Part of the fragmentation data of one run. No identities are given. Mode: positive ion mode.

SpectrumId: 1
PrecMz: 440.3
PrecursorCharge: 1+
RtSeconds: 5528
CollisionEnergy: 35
mz: [210.7, 295.7, 367.8, 380.4, 398.3, 399.2, 423.1, 424.3]
intensity: [4.1, 2.2, 2.6, 5.1, 11.6, 21.6, 66.1, 100.0]

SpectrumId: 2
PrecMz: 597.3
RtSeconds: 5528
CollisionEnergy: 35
mz: [265.0, 272.1, 317.7, 327.2, 335.1, 337.4, 383.5, 505.5, 539.6, 543.6, 561.5, 578.5, 579.3, 592.9]
intensity: [3.8, 3.9, 2.7, 3.1, 9.3, 100.0, 6.8, 14.1, 3.2, 7.7, 3.8, 6.1, 93.8, 4.9]

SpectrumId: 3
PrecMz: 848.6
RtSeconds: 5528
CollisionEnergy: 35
mz: [355.1, 462.2, 533.1, 607.0, 609.5, 656.0, 690.5, 691.3, 730.6, 736.4, 794.3, 812.6, 829.4, 830.6]
intensity: [6.1, 7.0, 9.1, 4.6, 12.6, 4.5, 23.6, 6.5, 12.3, 16.5, 10.3, 13.1, 14.7, 100.0]

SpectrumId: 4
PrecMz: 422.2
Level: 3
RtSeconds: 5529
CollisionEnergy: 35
mz: [179.3, 267.1, 282.6, 379.3]
intensity: [28.0, 26.5, 55.8, 100.0]

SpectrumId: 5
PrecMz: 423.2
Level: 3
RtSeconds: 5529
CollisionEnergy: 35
mz: [187.3, 249.8, 261.0, 267.3, 268.6, 293.3, 379.2, 379.8, 380.5, 405.4]
intensity: [17.1, 11.0, 28.6, 35.5, 37.5, 9.1, 100.0, 21.3, 76.0, 17.8]

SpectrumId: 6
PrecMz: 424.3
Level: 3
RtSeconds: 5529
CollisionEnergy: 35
mz: [121.0, 381.3, 406.3]
intensity: [8.5, 100.0, 11.3]

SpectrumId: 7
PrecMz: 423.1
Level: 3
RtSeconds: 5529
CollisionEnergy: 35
mz: [267.5, 380.2, 387.4]
intensity: [84.0, 72.1, 100.0]

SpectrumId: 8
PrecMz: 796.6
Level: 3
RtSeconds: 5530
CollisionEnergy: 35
mz: [255.2, 269.0, 547.0, 574.7, 778.5]
intensity: [34.3, 39.2, 26.5, 24.8, 100.0]

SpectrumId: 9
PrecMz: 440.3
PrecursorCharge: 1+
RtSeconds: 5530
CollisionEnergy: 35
mz: [379.3, 380.2, 397.2, 398.2, 422.2, 423.2]
intensity: [2.5, 2.8, 34.8, 33.6, 97.7, 100.0]

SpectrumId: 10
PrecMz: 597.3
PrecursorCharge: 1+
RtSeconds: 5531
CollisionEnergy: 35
mz: [260.8, 284.6, 299.4, 337.3, 360.5, 415.4, 421.3, 430.4, 453.1, 517.6, 535.5, 543.2, 579.0, 579.9]
intensity: [13.9, 4.7, 12.3, 82.0, 15.9, 18.8, 13.2, 6.1, 11.0, 8.3, 6.1, 8.3, 100.0, 11.6]

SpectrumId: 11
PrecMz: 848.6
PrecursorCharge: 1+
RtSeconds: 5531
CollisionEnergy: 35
mz: [369.4, 417.5, 481.4, 690.4, 730.4, 776.6, 794.5, 807.4, 809.1, 812.6, 830.3, 830.9, 831.9]
intensity: [29.1, 28.7, 9.2, 89.7, 44.7, 4.3, 24.4, 20.7, 7.0, 72.5, 100.0, 21.0, 17.0]

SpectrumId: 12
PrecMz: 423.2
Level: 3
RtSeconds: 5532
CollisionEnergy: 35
mz: [240.1, 335.4, 379.4, 380.2]
intensity: [27.8, 19.2, 20.7, 100.0]

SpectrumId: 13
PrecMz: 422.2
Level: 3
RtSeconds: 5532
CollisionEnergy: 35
mz: [268.7, 373.8, 379.3]
intensity: [10.9, 49.9, 100.0]

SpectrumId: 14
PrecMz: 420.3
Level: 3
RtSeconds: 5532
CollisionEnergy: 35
mz: [266.3]
intensity: [100.0]

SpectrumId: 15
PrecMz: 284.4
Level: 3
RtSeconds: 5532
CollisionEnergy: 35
mz: [98.2, 240.2, 266.3]
intensity: [7.0, 7.1, 100.0]

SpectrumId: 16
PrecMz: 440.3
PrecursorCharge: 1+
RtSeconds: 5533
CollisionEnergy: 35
mz: [379.2, 397.2, 398.3, 422.2, 423.2]
intensity: [4.0, 33.5, 21.1, 100.0, 77.0]

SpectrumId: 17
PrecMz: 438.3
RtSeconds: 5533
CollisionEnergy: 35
mz: [266.4, 284.3, 420.3]
intensity: [2.8, 23.3, 100.0]

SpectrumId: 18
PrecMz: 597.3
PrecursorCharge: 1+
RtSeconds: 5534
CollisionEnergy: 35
mz: [337.3, 339.4, 375.1, 392.3, 407.3, 534.8, 541.7, 543.6, 557.1, 560.5, 561.3, 562.2, 579.3, 591.5]
intensity: [100.0, 7.0, 5.8, 6.2, 5.0, 7.3, 7.2, 2.8, 10.5, 5.4, 23.1, 3.9, 53.3, 5.7]

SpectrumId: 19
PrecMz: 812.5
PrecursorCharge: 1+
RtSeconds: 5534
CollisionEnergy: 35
mz: [357.3, 359.1, 419.5, 434.3, 463.6, 545.5, 682.4, 714.0, 751.4, 754.3, 768.6, 776.3, 794.5]
intensity: [3.6, 6.1, 10.9, 11.0, 9.9, 9.0, 4.4, 5.4, 2.9, 26.2, 3.5, 37.4, 100.0]

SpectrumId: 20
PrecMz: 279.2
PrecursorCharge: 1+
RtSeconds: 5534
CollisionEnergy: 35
mz: [95.0, 147.0, 151.0, 153.2, 155.0, 163.2, 165.1, 167.0, 173.2, 205.0, 221.2, 233.2, 243.2, 261.3]
intensity: [4.8, 4.2, 3.8, 4.0, 4.1, 13.9, 17.6, 6.4, 4.3, 5.5, 7.8, 17.7, 36.7, 100.0]

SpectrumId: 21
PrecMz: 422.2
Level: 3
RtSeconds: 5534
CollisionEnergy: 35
mz: [268.3, 283.8, 378.5, 379.3]
intensity: [4.7, 10.5, 10.2, 100.0]

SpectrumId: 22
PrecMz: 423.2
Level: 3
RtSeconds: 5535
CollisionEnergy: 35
mz: [118.2, 264.2, 267.6, 268.6, 269.4, 315.1, 366.4, 379.5, 380.4, 405.4]
intensity: [3.5, 3.8, 16.5, 25.7, 3.6, 3.9, 11.2, 53.3, 100.0, 2.7]

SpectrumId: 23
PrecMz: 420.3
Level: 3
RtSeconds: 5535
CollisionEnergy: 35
mz: [266.4]
intensity: [100.0]

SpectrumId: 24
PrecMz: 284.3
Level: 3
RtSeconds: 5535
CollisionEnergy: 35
mz: [95.8, 98.0, 112.0, 209.5, 240.5, 266.4]
intensity: [5.7, 7.9, 3.1, 3.9, 6.3, 100.0]

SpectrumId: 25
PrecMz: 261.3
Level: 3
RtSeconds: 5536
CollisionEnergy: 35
mz: [97.0, 135.1, 147.0, 149.1, 161.3, 163.0, 173.2, 179.2, 187.2, 201.2, 203.1, 218.1, 233.1, 243.3]
intensity: [6.0, 10.2, 18.6, 16.7, 8.5, 8.4, 13.1, 4.3, 27.5, 8.6, 6.4, 5.5, 15.0, 100.0]

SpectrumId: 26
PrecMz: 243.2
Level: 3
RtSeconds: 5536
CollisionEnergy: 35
mz: [107.1, 122.9, 131.0, 133.1, 159.0, 173.0, 187.3, 201.2]
intensity: [14.4, 12.4, 28.7, 11.0, 32.8, 100.0, 74.8, 74.7]

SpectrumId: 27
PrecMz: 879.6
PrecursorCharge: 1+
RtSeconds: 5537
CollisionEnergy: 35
mz: [284.4, 422.3, 440.4, 499.0, 547.4, 592.5, 778.7, 861.6]
intensity: [9.5, 9.5, 100.0, 5.4, 2.6, 4.6, 2.1, 7.9]

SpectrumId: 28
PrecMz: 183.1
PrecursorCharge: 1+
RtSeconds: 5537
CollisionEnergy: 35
mz: [128.9, 146.8, 164.9]
intensity: [10.2, 45.6, 100.0]

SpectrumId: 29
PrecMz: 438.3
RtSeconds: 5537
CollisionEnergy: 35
mz: [266.4, 284.4, 364.4, 420.4]
intensity: [3.0, 28.5, 2.3, 100.0]

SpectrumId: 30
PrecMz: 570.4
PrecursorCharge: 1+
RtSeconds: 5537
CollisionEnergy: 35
mz: [184.1, 272.3, 479.2, 496.7, 511.5, 552.5]
intensity: [11.6, 2.5, 2.1, 2.1, 2.5, 100.0]

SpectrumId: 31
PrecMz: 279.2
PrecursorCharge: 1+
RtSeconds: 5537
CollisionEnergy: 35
mz: [135.1, 146.9, 151.2, 163.1, 165.0, 181.2, 204.7, 219.2, 221.2, 233.2, 237.1, 243.2, 251.2, 261.3]
intensity: [8.1, 5.5, 4.9, 10.6, 21.5, 9.8, 5.5, 6.5, 11.1, 4.7, 6.0, 37.4, 6.0, 100.0]

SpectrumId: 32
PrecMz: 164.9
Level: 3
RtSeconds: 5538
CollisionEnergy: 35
mz: [128.8, 147.0]
intensity: [21.3, 100.0]

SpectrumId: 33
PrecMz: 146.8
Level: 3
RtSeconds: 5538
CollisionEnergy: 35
mz: [68.8, 111.0, 129.0]
intensity: [100.0, 21.7, 11.1]

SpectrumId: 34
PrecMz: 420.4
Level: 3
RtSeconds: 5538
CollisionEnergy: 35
mz: [266.4]
intensity: [100.0]

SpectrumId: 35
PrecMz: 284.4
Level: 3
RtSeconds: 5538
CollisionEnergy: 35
mz: [111.8, 240.0, 266.3]
intensity: [9.2, 9.3, 100.0]

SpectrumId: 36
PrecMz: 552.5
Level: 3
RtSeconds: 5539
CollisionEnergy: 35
mz: [180.9, 183.0, 221.0, 235.2, 269.0, 493.2]
intensity: [15.3, 14.4, 6.7, 41.9, 22.7, 100.0]

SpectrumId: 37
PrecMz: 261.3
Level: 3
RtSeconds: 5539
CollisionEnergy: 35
mz: [94.8, 98.9, 131.0, 135.0, 141.0, 147.0, 148.9, 172.9, 179.3, 190.0, 201.4, 205.4, 233.4, 243.1]
intensity: [16.4, 6.7, 6.1, 52.6, 4.8, 7.0, 14.7, 9.7, 9.0, 7.0, 6.0, 8.3, 19.3, 100.0]

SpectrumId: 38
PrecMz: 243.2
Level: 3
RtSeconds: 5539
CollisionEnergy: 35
mz: [104.8, 109.1, 117.1, 120.9, 123.3, 149.3, 159.2, 161.1, 173.1, 175.2, 177.1, 187.0, 189.4, 201.3]
intensity: [41.7, 10.6, 16.1, 23.1, 21.5, 33.3, 37.7, 18.3, 11.2, 17.6, 16.0, 100.0, 45.4, 38.6]

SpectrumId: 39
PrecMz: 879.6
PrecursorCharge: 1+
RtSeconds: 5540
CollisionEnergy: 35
mz: [397.0, 422.1, 440.2, 453.2, 549.6, 738.7]
intensity: [2.6, 5.8, 100.0, 5.9, 5.4, 10.8]

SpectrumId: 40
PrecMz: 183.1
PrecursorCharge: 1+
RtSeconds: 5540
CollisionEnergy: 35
mz: [129.0, 146.8, 165.0]
intensity: [8.2, 50.0, 100.0]

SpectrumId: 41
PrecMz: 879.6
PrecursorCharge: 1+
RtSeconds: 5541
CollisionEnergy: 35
mz: [423.0, 436.4, 440.3, 441.2, 580.6, 697.8, 775.2, 821.5, 837.8, 852.7]
intensity: [6.3, 26.7, 100.0, 7.6, 24.7, 9.1, 8.7, 14.7, 35.6, 45.3]

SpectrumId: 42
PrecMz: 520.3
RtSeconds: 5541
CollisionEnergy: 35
mz: [184.0, 502.4]
intensity: [9.5, 100.0]

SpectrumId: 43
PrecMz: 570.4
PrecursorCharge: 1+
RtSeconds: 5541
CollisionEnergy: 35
mz: [184.0, 311.2, 327.3, 335.4, 438.4, 493.4, 539.2, 552.5, 562.1]
intensity: [5.4, 4.2, 3.9, 3.0, 8.5, 3.5, 4.7, 100.0, 3.2]

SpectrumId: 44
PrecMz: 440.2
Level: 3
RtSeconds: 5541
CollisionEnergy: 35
mz: [397.1, 422.2, 439.9]
intensity: [25.0, 100.0, 15.3]

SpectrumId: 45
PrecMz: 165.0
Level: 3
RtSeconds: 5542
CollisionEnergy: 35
mz: [68.7, 99.0, 110.9, 128.9, 146.9]
intensity: [2.3, 2.3, 2.2, 14.0, 100.0]

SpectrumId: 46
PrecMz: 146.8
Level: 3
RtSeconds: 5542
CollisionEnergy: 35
mz: [69.0, 105.1, 110.9, 128.9]
intensity: [100.0, 3.6, 9.2, 18.2]

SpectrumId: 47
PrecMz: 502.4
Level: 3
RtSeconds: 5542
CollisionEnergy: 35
mz: [149.0, 215.2, 223.6, 283.5, 289.5, 319.4, 416.9, 443.3, 484.4]
intensity: [2.7, 3.5, 2.9, 6.1, 5.3, 2.2, 4.9, 100.0, 6.1]

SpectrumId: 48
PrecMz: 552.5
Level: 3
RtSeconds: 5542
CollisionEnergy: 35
mz: [225.3, 227.8, 241.2, 280.3, 487.5, 493.3]
intensity: [6.1, 2.5, 4.0, 3.5, 7.3, 100.0]

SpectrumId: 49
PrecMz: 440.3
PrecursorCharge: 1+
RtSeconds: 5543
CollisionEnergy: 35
mz: [379.1, 397.2, 422.2]
intensity: [2.5, 38.2, 100.0]

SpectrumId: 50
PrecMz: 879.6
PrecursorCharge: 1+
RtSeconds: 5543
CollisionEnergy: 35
mz: [422.0, 437.3, 440.4, 442.6, 454.1, 499.2, 559.3, 624.5, 673.7, 729.7, 815.5, 818.0, 833.0, 861.6]
intensity: [23.7, 4.2, 100.0, 19.3, 5.1, 10.5, 3.4, 5.9, 2.4, 8.8, 3.6, 3.3, 11.0, 9.8]

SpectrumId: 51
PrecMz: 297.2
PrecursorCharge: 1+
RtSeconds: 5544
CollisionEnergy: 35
mz: [243.1, 261.2, 279.3]
intensity: [2.6, 2.6, 100.0]

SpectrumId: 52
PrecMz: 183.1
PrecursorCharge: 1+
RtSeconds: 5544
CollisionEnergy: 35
mz: [129.0, 146.9, 164.9]
intensity: [8.5, 47.7, 100.0]

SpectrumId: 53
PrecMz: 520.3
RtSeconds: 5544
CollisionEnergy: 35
mz: [184.1, 365.3, 502.5]
intensity: [13.8, 2.2, 100.0]

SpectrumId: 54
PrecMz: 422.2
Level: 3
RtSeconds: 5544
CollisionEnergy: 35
mz: [226.6, 267.3, 268.3, 307.2, 379.2]
intensity: [3.2, 2.2, 3.6, 5.5, 100.0]

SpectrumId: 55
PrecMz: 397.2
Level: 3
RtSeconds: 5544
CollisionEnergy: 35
mz: [151.1, 152.9, 169.0, 173.1, 281.1, 299.2, 379.4]
intensity: [4.4, 3.4, 3.5, 11.8, 21.3, 100.0, 5.3]

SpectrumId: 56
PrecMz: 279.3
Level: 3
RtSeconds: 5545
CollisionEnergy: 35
mz: [95.0, 109.1, 122.9, 137.1, 145.1, 147.1, 163.1, 165.1, 173.0, 187.1, 233.2, 243.3, 251.3, 261.2]
intensity: [5.8, 6.5, 5.8, 7.2, 5.6, 8.4, 24.5, 21.6, 5.2, 8.8, 8.9, 45.8, 9.1, 100.0]

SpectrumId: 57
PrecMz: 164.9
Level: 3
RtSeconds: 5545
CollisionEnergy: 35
mz: [98.8, 129.0, 147.0]
intensity: [5.6, 19.9, 100.0]

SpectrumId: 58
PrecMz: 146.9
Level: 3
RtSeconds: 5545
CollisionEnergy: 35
mz: [68.9, 82.9, 111.0, 128.4, 129.0]
intensity: [100.0, 4.9, 16.9, 2.7, 5.9]

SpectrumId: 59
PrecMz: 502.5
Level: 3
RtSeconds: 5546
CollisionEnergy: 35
mz: [162.9, 245.3, 443.4]
intensity: [5.1, 5.6, 100.0]

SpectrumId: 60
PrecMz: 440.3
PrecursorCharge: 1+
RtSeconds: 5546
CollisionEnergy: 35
mz: [379.4, 397.2, 422.2]
intensity: [3.2, 27.9, 100.0]

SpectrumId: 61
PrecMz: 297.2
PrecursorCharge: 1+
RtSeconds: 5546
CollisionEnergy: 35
mz: [239.1, 243.2, 261.3, 279.3]
intensity: [3.2, 2.5, 6.4, 100.0]

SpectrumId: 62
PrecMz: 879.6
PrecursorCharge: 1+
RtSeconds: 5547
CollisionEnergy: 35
mz: [249.6, 334.3, 422.0, 423.3, 439.8, 440.4, 441.4, 625.0, 689.4, 695.7, 728.0, 800.5, 819.4, 862.4]
intensity: [11.7, 8.6, 4.8, 6.0, 23.4, 100.0, 74.7, 11.2, 4.9, 9.1, 47.8, 27.7, 15.6, 25.0]

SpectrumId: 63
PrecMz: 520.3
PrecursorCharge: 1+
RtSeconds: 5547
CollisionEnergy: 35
mz: [184.0, 320.0, 502.5]
intensity: [24.3, 2.0, 100.0]

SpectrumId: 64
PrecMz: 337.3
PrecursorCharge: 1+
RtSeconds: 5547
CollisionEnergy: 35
mz: [149.1, 151.0, 161.2, 163.1, 165.1, 177.1, 223.3, 243.2, 245.2, 261.3, 263.3, 279.2, 281.3, 319.3]
intensity: [3.9, 6.8, 4.2, 5.4, 5.5, 3.6, 3.7, 34.6, 17.1, 100.0, 68.3, 12.4, 8.2, 46.1]

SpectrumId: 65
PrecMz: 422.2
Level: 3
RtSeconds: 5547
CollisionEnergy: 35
mz: [188.9, 267.3, 379.2, 379.8]
intensity: [3.1, 17.1, 100.0, 2.8]

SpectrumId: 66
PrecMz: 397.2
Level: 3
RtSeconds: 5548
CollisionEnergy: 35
mz: [97.1, 124.2, 149.6, 154.9, 173.0, 182.9, 299.1, 320.7, 379.6]
intensity: [3.8, 6.3, 3.1, 6.9, 26.7, 4.0, 100.0, 4.7, 2.1]

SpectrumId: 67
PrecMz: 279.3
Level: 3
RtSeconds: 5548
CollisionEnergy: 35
mz: [121.2, 137.1, 146.9, 163.1, 165.1, 167.1, 173.2, 195.0, 221.1, 223.1, 233.3, 243.3, 251.2, 261.3]
intensity: [2.6, 3.9, 5.6, 9.7, 21.4, 2.6, 3.7, 2.9, 7.6, 4.1, 13.0, 33.3, 4.3, 100.0]

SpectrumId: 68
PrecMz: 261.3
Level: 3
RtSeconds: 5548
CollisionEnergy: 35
mz: [146.9, 159.0, 187.2, 243.2]
intensity: [15.0, 27.8, 10.2, 100.0]

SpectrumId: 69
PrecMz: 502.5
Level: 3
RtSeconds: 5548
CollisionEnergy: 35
mz: [259.2, 327.2, 347.4, 419.1, 443.3]
intensity: [4.7, 2.8, 6.4, 4.8, 100.0]

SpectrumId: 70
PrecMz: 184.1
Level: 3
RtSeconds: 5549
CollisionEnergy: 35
mz: [85.8, 124.9, 166.2]
intensity: [100.0, 23.6, 58.4]

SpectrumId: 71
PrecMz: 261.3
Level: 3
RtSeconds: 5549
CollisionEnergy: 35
mz: [118.9, 121.1, 145.0, 149.1, 151.3, 201.3, 243.2]
intensity: [6.5, 3.1, 6.2, 7.4, 9.0, 9.3, 100.0]

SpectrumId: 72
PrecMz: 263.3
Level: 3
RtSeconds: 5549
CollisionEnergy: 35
mz: [76.6, 97.0, 118.9, 120.9, 137.1, 147.1, 151.3, 165.1, 174.9, 179.0, 181.2, 189.0, 199.4, 245.1]
intensity: [5.0, 8.3, 3.7, 13.7, 22.3, 20.4, 8.1, 11.1, 6.7, 8.6, 21.5, 6.4, 15.7, 100.0]

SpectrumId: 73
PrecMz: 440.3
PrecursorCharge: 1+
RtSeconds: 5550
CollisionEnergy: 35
mz: [379.3, 397.2, 422.2]
intensity: [3.6, 34.6, 100.0]

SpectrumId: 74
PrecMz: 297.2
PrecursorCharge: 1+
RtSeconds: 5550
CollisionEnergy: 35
mz: [243.3, 261.2, 279.2]
intensity: [2.8, 7.1, 100.0]

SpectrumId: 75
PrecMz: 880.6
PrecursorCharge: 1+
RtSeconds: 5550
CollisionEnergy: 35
mz: [356.3, 398.7, 422.6, 423.5, 440.1, 441.3, 465.7, 522.7, 666.3, 698.7, 800.5, 816.8, 821.4, 837.7]
intensity: [8.7, 12.8, 46.0, 15.6, 100.0, 85.9, 9.9, 7.3, 7.4, 11.7, 36.7, 9.9, 19.4, 12.7]

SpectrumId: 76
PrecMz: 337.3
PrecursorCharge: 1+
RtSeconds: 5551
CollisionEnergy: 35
mz: [147.0, 151.1, 163.1, 165.2, 177.0, 205.4, 243.3, 245.2, 261.3, 263.2, 266.6, 279.3, 281.2, 319.4]
intensity: [3.0, 3.4, 7.4, 2.6, 3.9, 3.1, 41.7, 15.0, 100.0, 55.4, 2.7, 8.4, 5.0, 37.8]

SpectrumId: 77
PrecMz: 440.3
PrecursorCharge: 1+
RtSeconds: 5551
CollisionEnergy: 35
mz: [198.0, 368.0, 380.2, 381.3, 398.1, 399.3, 411.5, 423.2, 424.3]
intensity: [2.7, 3.3, 5.1, 2.9, 11.6, 18.3, 3.0, 48.3, 100.0]

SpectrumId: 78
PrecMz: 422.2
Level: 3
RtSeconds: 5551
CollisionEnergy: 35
mz: [267.5, 268.5, 379.2, 419.4]
intensity: [16.3, 15.7, 100.0, 3.3]

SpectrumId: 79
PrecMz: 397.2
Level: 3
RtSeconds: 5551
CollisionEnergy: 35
mz: [139.0, 154.8, 166.1, 172.9, 281.4, 299.0, 299.7, 314.5]
intensity: [4.7, 2.6, 2.8, 35.0, 2.8, 100.0, 19.9, 3.1]

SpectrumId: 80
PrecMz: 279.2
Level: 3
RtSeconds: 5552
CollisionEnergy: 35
mz: [122.9, 135.0, 137.0, 147.0, 163.1, 165.1, 179.0, 181.0, 195.1, 221.1, 233.2, 243.2, 251.2, 261.3]
intensity: [4.3, 3.8, 5.0, 7.1, 7.8, 16.7, 3.7, 6.5, 4.7, 7.5, 8.3, 39.5, 5.5, 100.0]

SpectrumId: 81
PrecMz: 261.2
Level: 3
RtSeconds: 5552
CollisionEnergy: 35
mz: [106.9, 127.1, 139.0, 147.2, 149.3, 159.5, 173.2, 175.3, 177.0, 189.7, 190.9, 233.4, 242.3, 243.2]
intensity: [7.8, 14.7, 16.0, 9.6, 10.9, 11.1, 9.9, 10.9, 4.0, 4.1, 5.2, 3.1, 5.7, 100.0]

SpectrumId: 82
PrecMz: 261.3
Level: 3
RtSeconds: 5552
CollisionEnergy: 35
mz: [113.1, 121.1, 145.1, 149.1, 159.2, 161.1, 172.9, 177.2, 179.0, 187.2, 198.4, 215.3, 233.2, 243.3]
intensity: [2.6, 2.6, 9.8, 7.6, 2.2, 5.1, 11.2, 5.3, 2.6, 6.5, 2.2, 3.4, 6.7, 100.0]

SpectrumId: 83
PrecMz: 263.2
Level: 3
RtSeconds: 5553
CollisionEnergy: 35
mz: [95.1, 119.1, 124.9, 135.0, 146.9, 149.3, 163.3, 165.2, 181.1, 193.2, 205.0, 221.4, 245.3]
intensity: [9.3, 7.6, 2.5, 2.2, 5.7, 17.5, 27.2, 24.0, 6.0, 3.6, 7.2, 2.8, 100.0]

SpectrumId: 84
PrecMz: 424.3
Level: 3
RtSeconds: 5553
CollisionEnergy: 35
mz: [256.8, 381.3]
intensity: [12.4, 100.0]

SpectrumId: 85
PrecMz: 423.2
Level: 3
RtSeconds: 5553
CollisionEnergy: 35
mz: [166.4, 325.5, 380.2]
intensity: [100.0, 24.9, 53.2]

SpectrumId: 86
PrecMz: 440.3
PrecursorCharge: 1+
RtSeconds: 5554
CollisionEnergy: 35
mz: [379.2, 397.2, 398.2, 422.2, 423.2]
intensity: [2.4, 27.9, 16.0, 100.0, 51.3]

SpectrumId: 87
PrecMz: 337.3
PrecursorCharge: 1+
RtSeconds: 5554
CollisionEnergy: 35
mz: [109.0, 151.0, 163.2, 165.0, 179.2, 233.4, 243.2, 245.3, 255.2, 261.2, 263.3, 279.3, 281.2, 319.3]
intensity: [3.0, 6.4, 4.9, 6.4, 3.3, 3.2, 29.5, 10.3, 3.7, 100.0, 43.2, 22.4, 6.5, 39.1]

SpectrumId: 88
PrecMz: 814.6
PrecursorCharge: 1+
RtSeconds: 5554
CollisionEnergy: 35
mz: [222.2, 268.2, 384.1, 438.6, 499.4, 523.2, 597.5, 615.1, 682.8, 760.4, 770.5, 773.4, 776.7, 796.4]
intensity: [5.9, 11.0, 7.5, 6.4, 7.0, 8.9, 5.1, 7.6, 11.7, 9.2, 5.8, 5.7, 5.2, 100.0]

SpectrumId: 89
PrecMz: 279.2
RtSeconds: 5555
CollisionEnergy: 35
mz: [147.0, 155.2, 163.2, 165.2, 173.0, 181.2, 195.1, 205.0, 209.3, 221.1, 233.1, 237.1, 243.3, 261.2]
intensity: [7.1, 4.7, 7.8, 17.7, 4.4, 4.9, 4.9, 10.5, 6.3, 7.1, 14.9, 7.4, 29.6, 100.0]

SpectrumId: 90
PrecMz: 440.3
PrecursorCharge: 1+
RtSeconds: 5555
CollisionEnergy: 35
mz: [208.4, 255.8, 257.0, 281.9, 287.3, 381.5, 396.3, 396.9, 398.4, 399.5, 406.0, 423.3, 424.3, 425.1]
intensity: [3.9, 4.6, 5.8, 2.9, 6.2, 5.6, 6.2, 23.0, 7.9, 15.5, 3.6, 35.4, 100.0, 4.0]

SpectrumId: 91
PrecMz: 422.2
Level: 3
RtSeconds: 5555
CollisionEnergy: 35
mz: [242.0, 268.3, 329.3, 379.4]
intensity: [33.7, 100.0, 44.8, 11.8]

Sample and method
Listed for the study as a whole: food metagenome, blank sample
MS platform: LTQ-FT (Thermo Fisher Scientific)
Run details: food: Pork hum; organism: food metagenome
Project: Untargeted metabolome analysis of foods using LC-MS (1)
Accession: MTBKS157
